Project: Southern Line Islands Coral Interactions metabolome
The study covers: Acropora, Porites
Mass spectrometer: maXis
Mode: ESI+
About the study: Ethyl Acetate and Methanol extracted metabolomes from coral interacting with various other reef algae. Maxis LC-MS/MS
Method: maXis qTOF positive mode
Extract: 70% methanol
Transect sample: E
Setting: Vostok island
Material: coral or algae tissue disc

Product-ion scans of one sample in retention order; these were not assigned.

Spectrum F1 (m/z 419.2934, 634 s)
<peak_mz>105.055 125.059 167.105 206.091 209.131 221.054 231.094 246.898 289.174 293.178 307.129 357.256 361.242 362.235 373.223 403.237 417.259 417.305</peak_mz>
<i>43 48 44 55 50 41 44 50 47 51 41 41 41 42 43 42 75 100</i>

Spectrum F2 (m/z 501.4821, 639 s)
<peak_mz>111.006 158.962 194.128 197.123 221.073 226.953 259.126 265.177 389.306 431.356 441.305 467.815 498.518 498.580 499.327 499.383 499.449 499.570</peak_mz>
<i>14 100 15 14 14 39 14 17 15 15 16 15 15 37 15 28 36 19</i>

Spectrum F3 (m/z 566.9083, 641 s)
<peak_mz>158.964 193.086 197.075 203.182 226.951 240.270 253.153 254.284 268.291 270.316 464.516 510.554 520.575 543.350 563.371 564.372 564.402 565.359</peak_mz>
<i>29 9 9 12 100 11 10 12 11 11 12 10 10 9 18 10 24 24</i>

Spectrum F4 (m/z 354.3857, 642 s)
<peak_mz>98.099 103.057 109.106 111.106 112.109 116.108 123.101 165.084 172.110 177.160 189.167 227.183 285.302 298.308 312.341 322.353 335.244 336.359</peak_mz>
<i>44 45 41 39 40 100 43 39 43 38 40 44 48 72 40 44 46 83</i>

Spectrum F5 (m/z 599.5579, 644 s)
<peak_mz>152.154 226.954 251.119 254.277 305.182 307.146 312.119 327.070 333.152 375.321 381.295 389.225 492.548 537.438 558.551 596.377 596.575 597.505</peak_mz>
<i>53 100 44 52 50 48 43 48 43 43 42 73 46 51 50 50 43 91</i>

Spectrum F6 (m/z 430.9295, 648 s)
<peak_mz>85.949 90.976 126.098 158.964 162.069 210.076 226.948 227.953 238.126 239.264 261.133 263.098 294.939 307.152 375.210 429.203 429.258 429.303</peak_mz>
<i>13 23 12 58 12 12 100 13 13 12 13 12 12 12 12 20 51 22</i>

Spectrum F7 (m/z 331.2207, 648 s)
<peak_mz>108.095 113.057 165.078 176.998 177.033 177.086 184.108 194.101 215.067 243.124 265.094 275.152 283.147 283.213 285.227 313.163 315.182 329.185</peak_mz>
<i>81 70 81 88 60 65 61 74 67 100 61 63 72 61 63 68 86 65</i>

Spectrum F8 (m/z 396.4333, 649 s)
<peak_mz>95.085 96.092 109.101 141.832 149.093 154.154 158.155 167.841 170.194 172.168 173.171 174.174 178.988 200.204 237.092 267.117 293.174 307.139</peak_mz>
<i>13 11 13 14 13 11 13 13 11 100 24 11 11 25 11 11 11 11</i>

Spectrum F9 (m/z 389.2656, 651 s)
<peak_mz>110.089 153.102 195.096 208.111 211.091 264.163 287.138 315.152 331.155 331.186 331.256 345.224 357.189 359.333 368.835 374.233 387.187 387.242</peak_mz>
<i>55 67 58 54 47 46 46 91 46 100 46 51 47 49 63 46 50 83</i>

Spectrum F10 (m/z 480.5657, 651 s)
<peak_mz>97.065 131.087 156.965 164.081 221.150 226.249 229.233 235.127 251.158 256.263 258.286 282.323 285.295 337.165 449.238 454.763 464.513 465.527</peak_mz>
<i>48 41 38 43 44 47 43 38 46 46 41 46 38 45 51 45 53 100</i>

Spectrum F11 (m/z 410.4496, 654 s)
<peak_mz>109.116 133.086 137.060 139.073 158.152 159.156 164.081 186.179 187.192 202.131 265.163 288.252 293.130 318.013 340.169 369.213 408.094 408.235</peak_mz>
<i>24 23 26 26 100 43 23 30 30 25 24 23 24 26 23 26 23 25</i>

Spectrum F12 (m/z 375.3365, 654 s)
<peak_mz>112.049 143.109 165.123 205.170 223.092 235.130 249.107 251.126 266.065 275.101 277.182 284.274 295.289 315.226 324.083 331.267 373.220 373.351</peak_mz>
<i>55 62 59 53 61 66 61 55 52 58 65 65 61 63 70 58 100 72</i>

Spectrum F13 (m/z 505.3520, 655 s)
<peak_mz>154.053 158.968 207.135 221.107 236.165 237.140 240.127 249.148 252.170 253.075 256.259 270.313 301.207 309.132 502.331 502.461 503.285 503.409</peak_mz>
<i>31 29 47 29 30 36 32 34 30 29 53 42 32 30 30 56 100 87</i>

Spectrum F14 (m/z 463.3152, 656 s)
<peak_mz>193.077 213.116 215.087 224.130 233.087 247.085 251.125 266.277 268.016 268.270 291.154 333.201 358.238 359.244 363.812 401.322 443.315 461.299</peak_mz>
<i>43 49 44 48 50 48 44 47 43 93 50 48 45 45 45 44 47 100</i>

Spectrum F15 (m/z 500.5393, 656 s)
<peak_mz>153.125 158.961 195.067 199.035 223.089 226.948 227.954 257.093 263.126 281.154 345.252 400.221 480.527 485.418 496.553 497.571 498.509 498.576</peak_mz>
<i>8 42 8 8 8 18 7 9 8 8 8 8 9 8 9 100 10 26</i>

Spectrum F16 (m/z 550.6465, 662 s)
<peak_mz>162.940 215.090 223.088 256.262 261.139 265.211 268.298 277.266 282.312 340.376 394.435 449.235 460.347 481.265 484.277 547.679 548.326 548.575</peak_mz>
<i>36 38 57 59 38 34 38 38 64 41 37 38 41 100 45 36 43 64</i>

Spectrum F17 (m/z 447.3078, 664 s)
<peak_mz>123.035 167.098 179.094 235.133 295.196 309.135 309.163 315.197 388.213 389.320 405.239 416.414 425.274 445.086 445.246 445.288 445.299 445.355</peak_mz>
<i>53 48 45 47 69 60 51 46 63 52 46 47 47 57 81 93 100 60</i>

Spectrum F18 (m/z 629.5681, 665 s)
<peak_mz>159.132 193.082 226.951 362.928 375.342 407.238 432.737 486.377 564.366 567.330 567.544 583.558 589.255 611.545 612.544 626.551 627.338 627.524</peak_mz>
<i>44 73 85 55 44 40 40 40 39 50 71 43 43 71 55 53 56 100</i>

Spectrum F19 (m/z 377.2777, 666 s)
<peak_mz>123.075 139.113 174.017 203.179 206.132 232.106 248.098 249.106 249.175 261.144 277.145 291.148 307.147 315.209 317.173 317.205 318.166 375.244</peak_mz>
<i>49 36 41 37 41 45 36 36 41 64 37 38 40 41 44 37 42 100</i>

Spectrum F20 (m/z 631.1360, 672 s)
<peak_mz>136.056 158.966 216.118 226.952 294.945 335.112 362.932 363.246 409.250 496.513 521.225 523.225 541.541 562.119 569.405 627.919 628.541 629.542</peak_mz>
<i>10 25 10 100 10 9 24 12 11 10 13 39 19 10 10 10 21 49</i>

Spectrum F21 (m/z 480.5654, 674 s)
<peak_mz>123.042 123.086 124.953 155.108 158.969 175.075 179.092 187.112 226.258 229.232 299.318 305.208 310.211 346.301 449.239 451.243 477.224 478.264</peak_mz>
<i>84 50 44 100 57 52 50 58 80 44 53 44 51 47 85 60 43 65</i>

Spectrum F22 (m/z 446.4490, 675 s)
<peak_mz>164.147 167.072 198.984 215.114 223.068 234.123 244.972 249.120 263.175 273.172 291.232 301.169 317.217 326.991 333.163 361.267 388.287 443.311</peak_mz>
<i>62 71 65 72 85 72 67 70 75 67 64 67 68 71 67 100 67 62</i>

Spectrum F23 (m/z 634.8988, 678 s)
<peak_mz>156.109 158.965 163.152 215.119 226.951 320.236 335.129 353.060 362.925 363.913 453.343 498.901 622.438 631.450 631.510 633.045 633.287 633.351</peak_mz>
<i>6 14 6 6 100 7 7 6 24 6 6 8 6 6 6 6 7 10</i>

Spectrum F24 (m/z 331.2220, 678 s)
<peak_mz>91.057 111.082 121.092 123.073 146.997 159.120 181.908 213.100 223.140 235.127 245.039 245.163 261.138 268.268 276.123 300.138 315.297 327.947</peak_mz>
<i>61 70 63 70 79 84 91 63 77 63 82 73 61 59 77 100 64 70</i>

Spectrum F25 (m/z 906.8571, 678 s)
<peak_mz>158.961 216.932 226.952 288.184 295.279 317.790 325.066 362.924 410.434 429.080 430.911 498.903 508.582 543.452 566.894 599.533 634.880 635.888</peak_mz>
<i>30 32 48 30 31 32 46 45 32 31 100 92 85 28 31 30 35 29</i>

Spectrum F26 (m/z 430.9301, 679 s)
<peak_mz>70.048 90.975 109.106 158.962 175.068 223.166 226.947 227.045 304.195 307.164 332.234 355.137 370.176 371.226 371.284 373.228 429.248 429.324</peak_mz>
<i>21 27 25 100 18 21 39 18 18 19 21 18 19 21 19 60 19 37</i>

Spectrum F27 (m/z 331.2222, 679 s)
<peak_mz>105.878 109.101 119.076 126.972 132.075 151.867 162.088 193.124 203.099 212.890 238.161 244.035 244.182 250.183 313.182 316.180 317.076 329.125</peak_mz>
<i>64 89 71 100 93 76 62 80 76 96 64 78 67 84 76 75 65 71</i>

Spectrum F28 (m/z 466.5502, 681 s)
<peak_mz>107.971 109.099 123.039 161.055 238.148 240.148 255.287 319.195 357.199 365.184 375.317 401.217 435.056 446.308 463.300 464.243 464.303 464.528</peak_mz>
<i>38 48 40 33 38 34 38 49 35 38 34 41 43 35 61 39 100 34</i>

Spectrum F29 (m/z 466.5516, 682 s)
<peak_mz>111.108 137.057 153.133 221.110 226.206 226.947 238.114 239.077 252.161 254.292 277.214 287.012 319.181 425.339 463.301 463.761 464.296 464.428</peak_mz>
<i>48 45 47 45 45 59 46 46 45 53 100 45 53 49 88 46 68 51</i>

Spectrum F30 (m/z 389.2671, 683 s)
<peak_mz>124.119 135.008 145.022 151.144 205.081 219.135 249.148 250.067 250.164 251.207 253.104 275.173 299.189 304.105 333.272 335.187 371.207 387.227</peak_mz>
<i>61 58 71 74 62 61 61 64 58 75 65 64 64 61 64 60 60 100</i>

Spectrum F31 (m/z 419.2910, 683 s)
<peak_mz>111.003 193.074 221.152 225.076 235.129 251.125 289.211 295.162 317.161 332.226 350.214 355.222 363.144 416.416 417.241 417.302 417.370 417.426</peak_mz>
<i>49 69 45 50 86 48 45 44 56 44 45 44 52 49 55 56 61 100</i>

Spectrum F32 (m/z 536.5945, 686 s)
<peak_mz>178.986 195.119 223.096 270.315 282.321 284.292 286.321 307.224 315.184 339.384 475.300 482.524 491.447 494.332 507.903 534.382 534.566 534.839</peak_mz>
<i>31 34 37 47 44 46 32 36 37 32 32 37 36 32 38 34 100 34</i>

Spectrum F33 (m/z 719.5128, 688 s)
<peak_mz>109.097 209.083 226.949 365.193 375.241 378.893 447.892 480.555 513.177 553.851 563.377 581.390 629.583 716.520 716.584 716.801 717.290 717.524</peak_mz>
<i>57 54 100 53 60 61 54 58 57 64 77 53 62 56 70 53 70 63</i>

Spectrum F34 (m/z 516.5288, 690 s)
<peak_mz>106.963 111.044 158.965 164.923 174.080 175.952 226.955 303.145 314.170 332.112 380.259 402.296 429.373 431.313 451.264 474.367 501.395 514.432</peak_mz>
<i>63 58 76 47 52 45 100 46 48 47 56 47 46 47 53 54 66 53</i>

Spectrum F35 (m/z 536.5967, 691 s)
<peak_mz>123.114 254.282 257.263 282.313 283.316 327.359 328.188 335.180 377.164 494.524 499.791 533.259 533.550 534.323 534.447 534.553 534.592 534.791</peak_mz>
<i>56 48 42 62 53 36 41 51 40 55 40 35 39 80 35 100 60 39</i>

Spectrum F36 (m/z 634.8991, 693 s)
<peak_mz>138.064 158.964 218.280 226.951 227.956 242.931 251.146 294.935 362.925 410.442 430.917 497.222 514.916 566.989 631.505 632.417 632.513 632.560</peak_mz>
<i>7 11 8 100 11 8 7 18 53 8 23 7 8 8 11 7 10 15</i>

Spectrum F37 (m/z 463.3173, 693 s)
<peak_mz>174.059 183.062 191.012 193.078 197.131 267.084 277.192 282.282 292.236 343.171 347.175 367.313 387.231 403.224 460.316 461.280 461.327 461.368</peak_mz>
<i>33 32 32 39 35 32 33 37 39 32 42 45 40 37 51 87 100 41</i>

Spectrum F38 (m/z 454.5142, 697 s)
<peak_mz>141.135 155.870 179.116 180.902 217.107 226.256 227.257 230.246 235.127 251.129 254.289 255.283 258.284 259.274 274.217 388.218 436.492 452.253</peak_mz>
<i>24 24 24 30 25 100 24 46 27 29 27 43 51 24 24 25 67 25</i>

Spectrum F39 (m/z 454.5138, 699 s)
<peak_mz>198.221 200.202 212.236 226.253 227.257 230.248 231.248 254.283 254.316 255.131 255.289 258.282 282.312 283.158 286.062 409.264 436.487 437.490</peak_mz>
<i>28 11 21 56 28 47 18 100 12 12 23 21 12 12 12 12 63 26</i>

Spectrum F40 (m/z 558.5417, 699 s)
<peak_mz>139.010 175.949 216.919 218.917 226.951 241.818 303.224 317.218 319.124 324.323 364.348 366.379 490.404 540.509 541.529 555.376 555.488 556.505</peak_mz>
<i>44 41 53 77 66 46 44 40 41 53 41 43 45 100 52 59 44 49</i>

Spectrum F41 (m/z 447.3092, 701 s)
<peak_mz>48.992 132.987 151.074 163.032 187.013 194.093 205.084 226.962 231.173 321.179 335.230 359.300 400.242 415.188 442.076 445.250 445.280 445.364</peak_mz>
<i>21 21 22 20 20 20 22 23 22 23 21 32 23 23 22 44 100 58</i>

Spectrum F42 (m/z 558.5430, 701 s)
<peak_mz>149.133 154.053 170.085 195.057 226.951 249.139 260.131 278.216 305.182 332.190 375.661 420.885 501.427 516.512 517.521 518.524 556.443 556.858</peak_mz>
<i>40 40 40 40 100 38 38 40 41 39 47 40 65 99 39 42 52 40</i>

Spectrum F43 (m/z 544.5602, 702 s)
<peak_mz>107.965 151.039 159.111 206.020 249.183 275.166 277.138 318.144 405.268 457.443 459.347 466.268 475.138 487.284 541.368 541.463 541.857 542.505</peak_mz>
<i>51 50 52 50 50 53 91 51 55 71 95 52 51 59 83 85 57 100</i>

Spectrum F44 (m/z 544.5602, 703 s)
<peak_mz>193.083 235.128 236.110 261.136 312.168 317.242 405.225 405.279 447.372 487.371 499.423 509.827 522.237 527.303 527.433 542.495 542.677 542.776</peak_mz>
<i>51 51 47 60 50 47 57 48 48 72 48 50 47 47 56 100 50 57</i>

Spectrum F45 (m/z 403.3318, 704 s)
<peak_mz>63.940 123.049 134.036 179.107 193.081 232.103 233.078 235.097 256.077 303.170 319.235 331.206 333.215 339.263 343.228 361.229 361.952 401.245</peak_mz>
<i>54 65 66 55 52 54 55 69 55 59 54 71 100 55 54 54 59 56</i>

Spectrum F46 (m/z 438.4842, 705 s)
<peak_mz>95.087 149.055 149.082 158.964 182.096 186.186 194.091 195.118 232.067 242.254 252.279 256.115 284.295 292.168 301.180 335.177 377.153 382.911</peak_mz>
<i>75 77 78 72 69 78 77 70 69 100 92 78 95 69 98 72 70 70</i>

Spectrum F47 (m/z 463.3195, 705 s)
<peak_mz>111.046 155.068 158.966 199.095 222.151 235.179 237.115 237.150 273.183 277.135 307.143 324.352 336.190 401.275 460.411 461.277 461.333 461.773</peak_mz>
<i>26 30 27 27 28 32 32 27 29 34 27 30 31 27 29 100 46 28</i>

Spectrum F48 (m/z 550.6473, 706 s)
<peak_mz>149.138 198.051 217.198 254.283 255.313 256.265 282.312 309.170 481.265 483.275 487.342 492.549 506.560 519.328 547.400 547.862 548.434 549.018</peak_mz>
<i>58 54 58 100 54 78 66 54 90 76 54 78 65 55 53 56 72 59</i>

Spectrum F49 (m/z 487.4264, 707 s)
<peak_mz>109.098 135.049 158.960 189.096 218.908 221.093 221.119 237.108 249.149 349.208 375.329 376.248 428.337 429.340 431.246 462.699 485.278 485.390</peak_mz>
<i>62 79 90 57 56 54 59 57 52 57 59 55 52 54 81 54 100 94</i>

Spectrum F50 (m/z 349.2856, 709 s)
<peak_mz>109.097 135.084 163.154 181.117 186.125 200.110 216.144 219.133 235.131 251.125 263.113 273.144 291.152 292.162 293.214 331.181 331.253 347.202</peak_mz>
<i>63 61 54 61 58 59 63 54 55 61 58 54 53 58 53 70 59 100</i>

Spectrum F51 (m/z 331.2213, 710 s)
<peak_mz>102.090 106.084 111.079 114.988 123.084 123.100 129.984 132.980 134.094 166.122 191.108 199.126 201.046 209.106 235.103 273.144 283.142 329.188</peak_mz>
<i>53 50 45 77 100 73 78 61 53 47 81 55 64 59 67 55 52 66</i>

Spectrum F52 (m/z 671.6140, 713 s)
<peak_mz>128.952 131.062 149.104 195.060 207.073 223.158 226.950 291.070 304.231 377.272 400.853 430.900 461.280 668.602 669.386 669.468 669.525 669.584</peak_mz>
<i>36 47 45 40 43 38 100 38 39 38 40 51 87 83 38 40 52 63</i>

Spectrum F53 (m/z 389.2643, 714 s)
<peak_mz>123.045 140.078 167.031 178.989 183.059 223.143 233.157 287.114 287.155 290.151 315.145 316.061 329.177 330.170 332.163 386.284 387.164 387.231</peak_mz>
<i>57 61 50 56 49 50 66 68 100 56 51 50 51 50 56 53 49 91</i>

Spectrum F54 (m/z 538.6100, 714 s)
<peak_mz>137.125 173.024 253.133 254.282 255.288 256.265 270.316 275.128 282.310 284.298 431.318 469.297 492.548 495.262 535.609 536.318 536.357 536.578</peak_mz>
<i>30 29 31 31 78 45 40 30 46 71 33 30 49 31 39 42 38 100</i>

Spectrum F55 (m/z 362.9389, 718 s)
<peak_mz>95.085 137.060 158.964 160.093 179.104 205.122 209.089 226.955 231.105 303.153 317.254 344.197 360.257 360.353 361.165 361.196 361.237 361.270</peak_mz>
<i>12 12 100 13 20 12 14 20 16 13 16 13 13 13 29 34 59 100</i>

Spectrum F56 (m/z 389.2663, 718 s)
<peak_mz>103.017 121.096 166.071 166.091 178.988 257.142 259.170 263.194 268.992 277.179 306.921 323.152 329.192 332.192 387.179 387.225 387.236 387.248</peak_mz>
<i>57 54 52 56 88 49 65 49 57 53 53 49 56 60 62 57 98 100</i>

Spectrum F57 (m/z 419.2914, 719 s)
<peak_mz>109.100 150.066 158.964 171.066 177.089 194.083 207.145 247.168 261.108 279.155 293.136 309.135 320.275 335.224 349.163 359.215 363.142 417.296</peak_mz>
<i>73 81 76 84 100 76 73 81 73 97 90 83 75 76 78 97 79 94</i>

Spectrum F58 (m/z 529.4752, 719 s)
<peak_mz>63.972 86.055 180.151 226.949 249.184 257.082 259.959 263.110 264.008 329.166 461.294 470.399 487.418 488.807 526.277 527.328 527.430 527.466</peak_mz>
<i>43 34 36 36 36 62 34 36 36 35 36 35 42 39 47 61 100 59</i>

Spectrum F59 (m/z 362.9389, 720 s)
<peak_mz>90.974 119.088 158.964 165.092 166.047 176.026 203.148 207.099 226.869 226.950 265.146 275.158 277.182 302.148 305.202 361.117 361.225 361.272</peak_mz>
<i>20 17 87 17 15 17 15 17 15 55 17 20 15 17 24 28 73 100</i>

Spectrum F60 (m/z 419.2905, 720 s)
<peak_mz>137.095 148.112 185.114 193.084 205.082 239.133 247.140 276.132 277.149 299.907 314.209 315.177 331.267 333.241 378.240 417.256 417.284 417.337</peak_mz>
<i>42 39 39 44 35 42 40 44 36 42 40 36 44 36 37 91 100 53</i>
